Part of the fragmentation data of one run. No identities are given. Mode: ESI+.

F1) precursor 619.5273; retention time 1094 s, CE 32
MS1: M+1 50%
{"mzs": [67.054, 80.948, 189.001, 252.270, 264.270, 265.270, 378.378, 561.509, 600.604, 619.531], "intensities": [2, 2, 2, 2, 4, 2, 2, 2, 2, 100]}

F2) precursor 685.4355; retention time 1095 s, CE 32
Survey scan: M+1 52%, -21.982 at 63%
{"mzs": [62.060, 76.064, 149.838, 184.072], "intensities": [42, 43, 39, 100]}

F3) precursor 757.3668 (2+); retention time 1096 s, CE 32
{"mzs": [125.000, 184.073, 184.102, 598.893, 612.904], "intensities": [5, 100, 2, 4, 3]}

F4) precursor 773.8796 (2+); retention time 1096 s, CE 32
{"mzs": [125.000, 184.073, 185.076, 439.914, 584.903, 598.890, 599.888, 645.548, 757.869, 916.831], "intensities": [6, 100, 4, 4, 2, 7, 2, 3, 4, 2]}

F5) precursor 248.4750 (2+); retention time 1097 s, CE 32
{"mzs": [96.938, 99.043, 100.556, 114.949, 116.983, 132.997, 146.975, 147.990, 159.065, 161.095, 186.005, 188.024, 189.011, 193.997, 205.000, 216.020, 217.009, 218.863, 220.042, 220.444, 220.943, 226.957, 227.451, 227.954, 233.154, 234.030, 235.022, 236.456, 272.906, 289.917, 415.890], "intensities": [20, 14, 11, 14, 13, 12, 45, 36, 56, 16, 23, 72, 22, 16, 14, 18, 27, 15, 22, 46, 13, 12, 100, 24, 28, 30, 18, 30, 11, 20, 13]}

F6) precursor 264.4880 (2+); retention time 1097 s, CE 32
{"mzs": [57.935, 72.938, 74.938, 96.937, 99.081, 106.959, 114.949, 128.964, 135.972, 144.959, 146.975, 194.885, 201.865, 203.881, 206.869, 208.883, 209.879, 210.883, 211.439, 218.448, 220.444, 220.945, 226.957, 227.451, 227.952, 229.450, 229.953, 234.459, 234.959, 236.457, 236.956, 241.861, 243.465, 243.966, 271.909, 289.919], "intensities": [7, 5, 8, 9, 4, 4, 5, 8, 4, 4, 21, 4, 6, 5, 4, 6, 7, 7, 5, 7, 24, 10, 6, 100, 37, 11, 4, 42, 19, 44, 17, 6, 16, 7, 5, 16]}

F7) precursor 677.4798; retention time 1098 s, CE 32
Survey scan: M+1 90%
{"mzs": [146.974, 165.039, 184.074, 302.814, 331.142, 333.151, 335.168, 336.189, 337.183, 339.198, 355.193, 357.210, 369.205, 375.221, 393.204, 411.223, 413.238], "intensities": [12, 2, 3, 3, 2, 7, 30, 3, 100, 6, 45, 12, 9, 3, 5, 4, 17]}

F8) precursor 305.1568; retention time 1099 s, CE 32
{"mzs": [51.940, 67.935, 68.943, 83.929, 84.938, 102.949, 144.959, 183.856, 184.864, 185.872, 200.857, 201.866, 202.873, 203.880, 204.882, 215.880, 216.890, 217.856, 218.868, 219.876, 220.884, 221.885, 230.866, 232.884, 234.899, 236.879, 242.905, 248.875, 272.952, 276.850, 276.946, 277.851, 290.963, 291.964, 294.957, 305.158], "intensities": [8, 14, 2, 2, 5, 3, 2, 1, 3, 2, 2, 17, 39, 13, 2, 2, 7, 4, 49, 19, 63, 6, 5, 4, 11, 2, 9, 2, 3, 3, 2, 3, 19, 2, 1, 100]}

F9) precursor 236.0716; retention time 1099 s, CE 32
{"mzs": [51.940, 67.935, 75.936, 80.948, 82.946, 83.930, 86.096, 90.977, 101.941, 104.949, 105.034, 106.944, 106.964, 107.962, 108.959, 117.981, 119.952, 121.977, 125.971, 127.968, 128.001, 130.944, 144.958, 155.998, 174.006, 175.997, 176.022, 181.928, 189.957, 190.038, 192.919, 193.996, 207.969, 208.048, 221.956, 222.028], "intensities": [17, 7, 9, 6, 9, 19, 7, 13, 7, 8, 17, 13, 18, 100, 23, 6, 9, 10, 34, 16, 6, 16, 7, 6, 72, 17, 38, 10, 11, 7, 6, 8, 18, 14, 11, 13]}

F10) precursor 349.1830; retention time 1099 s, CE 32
{"mzs": [104.055, 139.016, 196.973, 200.878, 216.873, 218.889, 230.902, 272.981, 302.946, 320.958, 349.183], "intensities": [1, 1, 1, 5, 5, 4, 1, 6, 6, 6, 100]}

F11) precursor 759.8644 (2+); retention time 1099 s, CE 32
{"mzs": [125.000, 184.074, 185.077, 439.914, 596.898, 598.891, 599.895, 757.869, 759.871], "intensities": [5, 100, 15, 4, 2, 10, 3, 2, 2]}

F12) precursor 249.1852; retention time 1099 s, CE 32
{"mzs": [70.967, 81.069, 96.939, 104.964, 116.984, 145.967, 146.975, 147.991, 152.987, 162.992, 163.038, 188.944, 189.008, 191.071, 193.998, 203.882, 217.007, 220.946, 227.954, 233.153, 235.024, 249.186], "intensities": [1, 1, 2, 1, 1, 1, 2, 3, 1, 1, 1, 1, 2, 1, 1, 1, 1, 1, 2, 9, 1, 100]}

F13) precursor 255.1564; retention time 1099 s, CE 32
{"mzs": [76.933, 80.948, 84.960, 87.080, 98.985, 167.075, 196.958, 198.883, 200.895, 208.975, 209.015, 212.882, 216.891, 223.095, 227.025, 230.894, 241.037, 241.092], "intensities": [37, 32, 15, 100, 18, 11, 29, 13, 23, 13, 12, 52, 35, 25, 26, 25, 46, 18]}

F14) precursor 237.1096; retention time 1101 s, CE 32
{"mzs": [60.938, 71.049, 73.047, 76.932, 85.064, 90.976, 93.935, 94.943, 106.944, 107.051, 108.959, 116.984, 118.942, 120.958, 122.973, 126.969, 131.000, 132.978, 146.995, 148.973, 150.989, 158.994, 160.974, 161.009, 173.011, 177.006, 189.005, 190.986, 191.021, 205.000, 207.029, 207.068, 209.033, 222.953, 223.012, 223.064], "intensities": [4, 26, 15, 11, 6, 4, 11, 9, 50, 5, 100, 5, 4, 8, 11, 12, 5, 9, 5, 12, 15, 5, 11, 8, 4, 7, 8, 5, 20, 9, 5, 10, 14, 19, 6, 61]}

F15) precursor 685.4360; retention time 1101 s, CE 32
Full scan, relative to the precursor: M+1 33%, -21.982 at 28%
{"mzs": [184.073, 685.433], "intensities": [3, 100]}

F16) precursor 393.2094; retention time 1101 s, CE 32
{"mzs": [149.061, 349.405, 367.197, 393.207], "intensities": [2, 2, 3, 100]}

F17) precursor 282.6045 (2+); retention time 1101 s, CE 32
{"mzs": [57.070, 59.931, 64.978, 79.054, 80.948, 89.060, 115.075, 132.960, 133.085, 140.984, 153.983, 154.948, 179.930, 181.926, 182.933, 192.920, 193.874, 195.876, 209.879, 210.876, 211.880, 212.883, 213.888, 228.940, 229.891, 229.939, 250.182, 253.904, 253.991, 254.919, 267.871, 267.964, 268.966, 285.884, 302.776, 306.988], "intensities": [16, 25, 10, 14, 16, 23, 19, 12, 12, 15, 14, 19, 16, 28, 15, 16, 11, 29, 18, 13, 41, 13, 35, 27, 14, 24, 48, 14, 11, 10, 32, 100, 12, 14, 13, 30]}

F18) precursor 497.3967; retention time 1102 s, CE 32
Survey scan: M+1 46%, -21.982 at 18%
{"mzs": [51.940, 202.872, 203.880, 219.873, 257.930, 269.805, 289.915, 298.794, 301.794, 303.804, 304.812, 399.904, 433.887, 436.881, 451.903, 454.900, 455.903, 464.879, 468.918, 469.906, 497.397], "intensities": [2, 3, 3, 2, 2, 2, 2, 3, 2, 2, 2, 2, 2, 2, 3, 13, 4, 2, 3, 5, 100]}

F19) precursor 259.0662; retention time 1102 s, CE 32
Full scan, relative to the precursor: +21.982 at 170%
{"mzs": [51.940, 58.065, 67.935, 84.938, 102.949, 144.958, 153.004, 167.020, 170.118, 183.018, 185.030, 197.030, 201.024, 201.864, 203.881, 212.975, 213.029, 215.040, 218.868, 219.876, 220.882, 227.051, 231.037, 245.051], "intensities": [4, 3, 6, 3, 4, 2, 2, 11, 5, 5, 32, 14, 9, 10, 4, 3, 4, 97, 20, 20, 6, 9, 6, 100]}

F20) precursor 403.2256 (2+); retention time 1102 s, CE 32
{"mzs": [57.070, 79.054, 81.070, 91.054, 95.086, 98.140, 121.955, 129.018, 184.073, 218.868, 228.943, 229.938, 266.282, 283.265, 284.278, 329.237, 342.894, 357.205, 360.902, 522.156, 703.022], "intensities": [33, 35, 43, 31, 31, 31, 26, 38, 77, 53, 35, 55, 29, 100, 34, 42, 36, 36, 31, 31, 31]}

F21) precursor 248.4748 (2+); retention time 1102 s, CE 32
{"mzs": [59.667, 72.937, 96.938, 99.044, 114.949, 115.075, 146.975, 147.776, 147.990, 152.986, 159.001, 159.065, 159.094, 164.389, 186.006, 188.022, 189.007, 189.942, 217.014, 220.039, 220.445, 227.452, 227.952, 229.451, 233.158, 234.028, 234.460, 235.018, 236.457, 236.956, 289.918, 298.975, 357.321], "intensities": [10, 13, 17, 21, 11, 19, 41, 11, 32, 12, 11, 73, 10, 15, 34, 75, 23, 11, 23, 14, 43, 100, 38, 24, 26, 43, 18, 17, 45, 23, 31, 11, 12]}

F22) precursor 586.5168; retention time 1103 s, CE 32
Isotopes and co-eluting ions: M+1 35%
{"mzs": [65.164, 65.172, 70.989, 146.618, 356.363, 586.517], "intensities": [3, 2, 1, 1, 1, 100]}

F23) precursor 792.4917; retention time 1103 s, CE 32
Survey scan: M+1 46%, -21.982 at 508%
{"mzs": [60.081, 86.097, 104.106, 124.938, 125.000, 142.948, 167.980, 182.980, 184.073, 185.077, 185.990, 226.021, 373.213, 606.560, 792.490], "intensities": [2, 11, 3, 18, 10, 3, 27, 3, 100, 10, 6, 4, 2, 3, 28]}

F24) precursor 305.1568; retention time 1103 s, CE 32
{"mzs": [51.940, 67.935, 68.943, 83.929, 84.938, 102.948, 183.857, 184.862, 185.870, 200.860, 201.865, 202.873, 203.880, 204.883, 216.891, 217.857, 218.868, 219.875, 220.884, 221.884, 230.867, 232.882, 234.900, 236.879, 242.905, 244.882, 248.878, 259.845, 272.953, 276.848, 276.948, 277.851, 290.962, 291.962, 294.954, 305.158], "intensities": [9, 15, 2, 2, 5, 3, 2, 3, 2, 2, 17, 41, 13, 2, 6, 5, 50, 18, 67, 7, 5, 4, 10, 3, 9, 1, 2, 1, 2, 3, 1, 3, 17, 2, 2, 100]}

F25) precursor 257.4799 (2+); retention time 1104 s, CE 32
{"mzs": [51.940, 67.935, 80.948, 87.081, 100.112, 102.948, 125.027, 140.069, 145.966, 146.975, 166.947, 168.926, 180.961, 182.941, 194.977, 196.204, 196.956, 197.959, 199.879, 200.898, 202.884, 203.882, 210.973, 214.968, 216.887, 217.882, 218.883, 219.883, 220.453, 220.887, 224.988, 227.454, 227.951, 228.985, 242.999, 302.770], "intensities": [8, 12, 9, 8, 7, 8, 38, 12, 7, 12, 17, 11, 74, 12, 44, 6, 63, 9, 10, 11, 49, 16, 100, 10, 10, 28, 31, 18, 10, 9, 38, 20, 8, 13, 12, 8]}

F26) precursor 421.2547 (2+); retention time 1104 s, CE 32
{"mzs": [71.073, 71.086, 80.948, 86.096, 95.086, 117.945, 125.000, 135.960, 155.961, 157.017, 163.015, 169.015, 171.993, 174.989, 181.027, 184.073, 185.007, 186.010, 189.008, 190.003, 196.959, 203.021, 211.024, 212.027, 214.040, 216.924, 279.978, 332.178, 362.181, 363.183, 364.183, 365.185, 419.256, 478.329, 479.333, 528.344], "intensities": [5, 4, 4, 44, 4, 3, 14, 4, 9, 4, 20, 4, 4, 5, 4, 37, 3, 4, 7, 8, 3, 5, 6, 6, 11, 4, 5, 4, 4, 7, 25, 4, 12, 100, 19, 8]}

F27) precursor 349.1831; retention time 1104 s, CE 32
{"mzs": [64.978, 119.136, 139.015, 200.879, 215.024, 216.873, 218.890, 228.876, 232.904, 250.967, 272.983, 302.780, 302.946, 320.959, 321.955, 349.183], "intensities": [1, 1, 2, 5, 1, 4, 4, 1, 1, 1, 7, 1, 6, 8, 1, 100]}

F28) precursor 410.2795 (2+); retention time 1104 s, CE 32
{"mzs": [57.070, 60.081, 67.054, 71.085, 81.070, 86.096, 93.070, 95.085, 102.091, 104.107, 125.001, 184.074, 184.102, 185.077, 256.001, 258.005, 259.002, 264.268, 279.138, 280.144, 286.143, 286.645, 293.152, 293.654, 294.159, 294.663, 300.161, 384.760, 385.262, 385.761, 394.269, 394.767, 401.275, 401.773, 524.284, 586.444], "intensities": [4, 2, 2, 3, 3, 13, 3, 3, 2, 4, 5, 100, 3, 3, 4, 3, 10, 6, 3, 3, 3, 2, 21, 5, 11, 3, 6, 21, 33, 49, 5, 12, 2, 8, 7, 3]}

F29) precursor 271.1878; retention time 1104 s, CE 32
{"mzs": [59.930, 80.947, 83.086, 108.941, 110.957, 122.957, 124.974, 142.977, 171.062, 186.887, 198.880, 199.881, 200.893, 201.891, 202.893, 214.914, 216.886, 217.890, 218.889, 221.964, 224.949, 228.886, 228.933, 230.873, 238.966, 242.961, 243.012, 244.889, 256.977, 257.041], "intensities": [12, 24, 11, 31, 96, 11, 15, 17, 11, 18, 55, 31, 76, 48, 28, 96, 75, 41, 100, 12, 78, 13, 24, 13, 27, 62, 11, 15, 22, 11]}

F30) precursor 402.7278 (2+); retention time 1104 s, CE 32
{"mzs": [73.207, 86.096, 100.111, 118.789, 129.018, 172.632, 184.074, 185.078, 218.867, 240.024, 259.001, 283.262, 287.873, 294.153, 295.155, 299.384, 342.890, 360.896, 374.905, 386.265, 386.760, 459.898, 626.401], "intensities": [7, 19, 8, 9, 9, 8, 100, 19, 11, 7, 12, 54, 9, 13, 10, 9, 12, 14, 12, 63, 21, 8, 8]}

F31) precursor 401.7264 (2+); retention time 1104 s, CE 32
{"mzs": [57.070, 70.661, 86.096, 95.085, 104.106, 107.086, 121.100, 125.001, 184.073, 185.077, 197.961, 259.001, 264.266, 279.135, 280.139, 283.264, 293.152, 293.650, 294.155, 300.158, 312.299, 376.280, 376.773, 384.252, 384.755, 385.265, 385.763, 386.259, 394.768, 524.271], "intensities": [3, 3, 13, 4, 4, 4, 4, 4, 100, 6, 3, 14, 9, 5, 7, 11, 13, 7, 9, 4, 9, 6, 4, 4, 7, 24, 42, 11, 6, 4]}

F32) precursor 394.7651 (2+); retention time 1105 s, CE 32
{"mzs": [60.847, 76.444, 80.811, 83.348, 86.096, 92.167, 103.298, 105.034, 168.449, 184.074, 218.870, 240.145, 259.003, 385.260, 385.762, 394.769, 419.986, 422.252, 788.710], "intensities": [11, 10, 9, 11, 22, 10, 10, 10, 12, 100, 18, 11, 16, 34, 19, 16, 14, 14, 14]}

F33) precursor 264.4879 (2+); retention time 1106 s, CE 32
{"mzs": [57.935, 72.937, 74.937, 96.937, 99.080, 128.963, 135.970, 136.954, 146.974, 201.866, 203.882, 206.868, 208.883, 209.878, 210.880, 218.446, 220.444, 220.945, 224.882, 226.955, 227.451, 227.951, 229.449, 229.951, 234.459, 234.961, 236.457, 236.507, 236.957, 241.862, 243.465, 243.964, 249.872, 271.908, 289.918, 290.922], "intensities": [6, 5, 9, 10, 3, 9, 6, 4, 20, 3, 4, 5, 4, 8, 8, 9, 24, 6, 4, 5, 100, 35, 12, 5, 46, 16, 49, 3, 14, 6, 17, 6, 3, 5, 16, 5]}

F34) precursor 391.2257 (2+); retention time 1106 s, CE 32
{"mzs": [57.070, 58.053, 69.070, 71.085, 80.947, 84.938, 87.152, 91.591, 95.086, 140.074, 144.995, 149.024, 163.004, 167.034, 169.978, 178.982, 184.074, 206.867, 228.938, 229.941, 264.928, 266.284, 266.981, 282.937, 300.948, 322.006, 376.918, 493.275, 496.148, 498.161], "intensities": [8, 4, 5, 12, 7, 6, 4, 5, 6, 4, 15, 100, 5, 11, 5, 5, 6, 6, 5, 7, 6, 7, 9, 29, 30, 7, 25, 5, 8, 7]}

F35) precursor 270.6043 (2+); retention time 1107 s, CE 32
{"mzs": [80.947, 95.086, 109.961, 110.956, 140.985, 157.017, 161.133, 175.147, 182.885, 183.032, 191.038, 198.881, 199.889, 200.897, 201.897, 202.890, 213.909, 214.914, 216.889, 217.891, 218.889, 223.955, 224.950, 227.881, 228.889, 228.939, 229.877, 229.941, 238.966, 242.962, 279.965, 286.935, 293.982, 306.986, 321.001, 385.034], "intensities": [20, 13, 12, 27, 27, 13, 13, 12, 21, 19, 17, 39, 44, 100, 42, 22, 16, 95, 74, 36, 54, 20, 42, 16, 15, 65, 15, 26, 16, 31, 19, 15, 17, 14, 20, 13]}

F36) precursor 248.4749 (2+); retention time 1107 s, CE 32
{"mzs": [69.070, 79.055, 95.085, 96.938, 99.044, 113.960, 115.075, 128.964, 135.116, 136.120, 143.113, 146.974, 147.992, 150.136, 159.066, 163.039, 179.933, 186.006, 187.988, 188.022, 189.008, 202.031, 205.004, 216.021, 220.442, 220.944, 227.452, 227.951, 233.153, 234.029, 234.461, 235.014, 236.458, 236.958, 289.917, 302.776], "intensities": [12, 13, 19, 25, 18, 11, 12, 12, 14, 15, 10, 37, 11, 10, 58, 12, 9, 18, 13, 44, 14, 13, 10, 14, 36, 20, 100, 41, 22, 18, 13, 16, 64, 21, 28, 14]}

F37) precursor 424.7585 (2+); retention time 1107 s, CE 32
{"mzs": [71.073, 71.086, 85.101, 86.097, 104.107, 125.000, 140.985, 155.962, 157.016, 167.001, 169.978, 174.991, 177.020, 183.032, 184.073, 185.076, 189.007, 190.005, 191.003, 205.054, 211.024, 215.029, 229.052, 237.043, 241.057, 244.074, 281.137, 302.805, 365.197, 383.175, 384.169, 386.169, 405.276, 464.350, 465.357], "intensities": [2, 10, 7, 33, 13, 12, 6, 3, 3, 3, 2, 2, 3, 3, 100, 3, 6, 2, 4, 2, 2, 3, 2, 2, 2, 2, 3, 4, 11, 6, 6, 4, 2, 61, 13]}

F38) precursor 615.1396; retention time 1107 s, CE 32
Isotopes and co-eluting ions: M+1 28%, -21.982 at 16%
{"mzs": [67.054, 69.070, 71.085, 266.284, 302.826, 615.138], "intensities": [6, 7, 6, 12, 8, 100]}

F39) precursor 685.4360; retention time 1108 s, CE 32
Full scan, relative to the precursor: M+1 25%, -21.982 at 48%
{"mzs": [136.043, 184.072, 302.778, 685.427], "intensities": [1, 1, 1, 100]}

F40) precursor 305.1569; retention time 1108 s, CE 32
{"mzs": [51.940, 67.935, 84.938, 96.937, 102.948, 118.943, 144.959, 184.864, 185.870, 200.857, 201.865, 202.873, 203.880, 204.882, 216.890, 217.856, 218.868, 218.917, 219.875, 220.884, 221.885, 230.866, 232.884, 234.900, 236.877, 242.905, 248.878, 258.841, 259.841, 272.951, 276.851, 276.950, 277.852, 290.963, 291.964, 305.157], "intensities": [7, 12, 5, 1, 3, 1, 2, 2, 2, 2, 14, 32, 12, 2, 6, 4, 41, 1, 15, 53, 5, 4, 3, 9, 2, 8, 2, 1, 2, 2, 3, 1, 4, 15, 2, 100]}

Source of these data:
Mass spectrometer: Thermo Q Exactive HF-X Orbitrap
Run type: pooled QC
This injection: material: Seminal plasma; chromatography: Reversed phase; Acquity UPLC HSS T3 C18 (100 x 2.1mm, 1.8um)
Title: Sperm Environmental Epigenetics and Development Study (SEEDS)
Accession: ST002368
